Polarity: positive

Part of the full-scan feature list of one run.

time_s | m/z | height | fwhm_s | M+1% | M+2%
897 | 440.375 | 1.2e1 | 7 | - | -
899 | 100.963 | 1.1e1 | 7 | - | -
899 | 484.406 | 1.0e1 | 7 | - | -
899 | 410.384 | 6.1e0 | 8 | - | -
900 | 113.019 | 1.3e1 | 15 | - | -
900 | 112.522 | 8.1e0 | 7 | - | -
901 | 102.514 | 7.1e0 | 21 | - | -
902 | 153.135 | 1.0e1 | 12 | - | -
902 | 716.217 | 8.1e0 | 6 | - | -
902 | 119.964 | 7.1e0 | 9 | - | -
902 | 124.966 | 6.1e0 | 9 | - | -
902 | 439.401 | 4.1e0 | 6 | - | -
903 | 111.525 | 1.5e1 | 11 | - | -
903 | 170.108 | 1.3e1 | 13 | - | -
903 | 528.451 | 1.1e1 | 8 | - | -
903 | 537.187 | 6.1e0 | 6 | - | -
904 | 144.990 | 1.6e1 | 11 | - | -
904 | 482.433 | 1.4e1 | 10 | - | -
904 | 103.963 | 1.4e1 | 8 | - | -
904 | 102.134 | 9.7e0 | 14 | - | -
905 | 108.522 | 1.3e1 | 16 | - | -
905 | 615.534 | 9.1e0 | 7 | - | -
906 | 112.973 | 9.1e0 | 7 | - | -
906 | 536.181 | 8.7e0 | 9 | - | -
906 | 100.246 | 6.0e0 | 8 | - | -
906 | 215.902 | 4.1e0 | 11 | - | -
907 | 100.666 | 7.1e0 | 7 | - | -
907 | 291.904 | 6.8e0 | 3 | - | -
907 | 102.011 | 5.1e0 | 12 | - | -
908 | 452.403 | 1.0e1 | 10 | - | -
908 | 396.353 | 9.1e0 | 4 | - | -
908 | 174.970 | 6.5e0 | 9 | - | -
908 | 655.305 | 4.1e0 | 8 | - | -
909 | 124.971 | 6.1e0 | 13 | - | -
910 | 286.925 | 1.0e1 | 6 | - | -
911 | 172.996 | 1.2e1 | 21 | - | -
911 | 746.600 | 1.2e1 | 21 | - | -
911 | 440.394 | 1.0e1 | 7 | - | -
911 | 247.893 | 1.0e1 | 7 | - | -
911 | 256.912 | 6.1e0 | 8 | - | -
912 | 102.131 | 1.4e1 | 9 | - | -
912 | 171.160 | 1.4e1 | 8 | - | -
912 | 106.911 | 1.3e1 | 5 | - | -
912 | 102.512 | 1.1e1 | 34 | - | -
912 | 928.287 | 1.0e1 | 11 | - | -
912 | 100.434 | 5.1e0 | 12 | - | -
913 | 702.571 | 1.9e1 | 24 | - | -
913 | 715.237 | 1.7e1 | 19 | - | -
913 | 135.982 | 1.6e1 | 13 | - | -
913 | 571.481 | 1.2e1 | 11 | - | -
913 | 1003.321 | 5.1e0 | 12 | - | -
913 | 100.117 | 5.1e0 | 7 | - | -
913 | 498.439 | 4.1e0 | 8 | - | -
914 | 598.493 | 5.1e0 | 8 | - | -
915 | 153.140 | 1.2e1 | 6 | - | -
915 | 337.279 | 8.1e0 | 7 | - | -
915 | 109.519 | 7.1e0 | 33 | - | -
916 | 105.962 | 5.1e0 | 12 | - | -
917 | 427.396 | 1.9e1 | 19 | - | -
918 | 170.106 | 1.9e1 | 10 | - | -
918 | 102.095 | 1.5e1 | 10 | - | -
918 | 128.039 | 7.1e0 | 6 | - | -
919 | 156.998 | 1.2e1 | 13 | - | -
919 | 187.931 | 6.1e0 | 14 | - | -
919 | 304.904 | 5.1e0 | 8 | - | -
921 | 440.374 | 1.7e1 | 8 | - | -
921 | 171.157 | 1.2e1 | 7 | - | -
921 | 137.976 | 1.1e1 | 7 | - | -
921 | 663.484 | 7.1e0 | 9 | - | -
922 | 537.182 | 1.8e1 | 16 | - | -
922 | 244.902 | 1.7e1 | 10 | - | -
922 | 282.290 | 1.4e1 | 8 | - | -
922 | 270.290 | 1.3e1 | 16 | - | -
922 | 555.207 | 1.1e1 | 9 | - | -
922 | 663.503 | 5.1e0 | 7 | - | -
922 | 699.222 | 3.0e0 | 8 | - | -
923 | 284.929 | 1.3e1 | 5 | - | -
923 | 615.521 | 1.3e1 | 11 | - | -
923 | 133.938 | 8.1e0 | 10 | - | -
923 | 402.840 | 7.1e0 | 17 | - | -
924 | 111.527 | 1.7e1 | 7 | - | -
924 | 186.987 | 1.7e1 | 13 | - | -
924 | 158.969 | 1.2e1 | 10 | - | -
925 | 540.457 | 1.3e1 | 13 | - | -
925 | 291.265 | 6.8e0 | 10 | - | -
925 | 357.299 | 5.9e0 | 5 | - | -
926 | 538.207 | 1.1e1 | 9 | - | -
926 | 281.257 | 7.1e0 | 10 | - | -
926 | 102.132 | 6.3e0 | 9 | - | -
926 | 746.603 | 6.1e0 | 9 | - | -
926 | 176.962 | 5.1e0 | 7 | - | -
927 | 103.963 | 1.5e1 | 19 | - | -
927 | 102.012 | 6.1e0 | 11 | - | -
928 | 119.965 | 1.4e1 | 5 | - | -
928 | 108.909 | 1.3e1 | 18 | - | -
929 | 284.924 | 1.3e1 | 9 | - | -
929 | 396.355 | 6.9e0 | 5 | - | -
929 | 556.465 | 6.1e0 | 6 | - | -
930 | 181.936 | 3.0e0 | 10 | - | -
931 | 482.426 | 1.8e1 | 19 | - | -
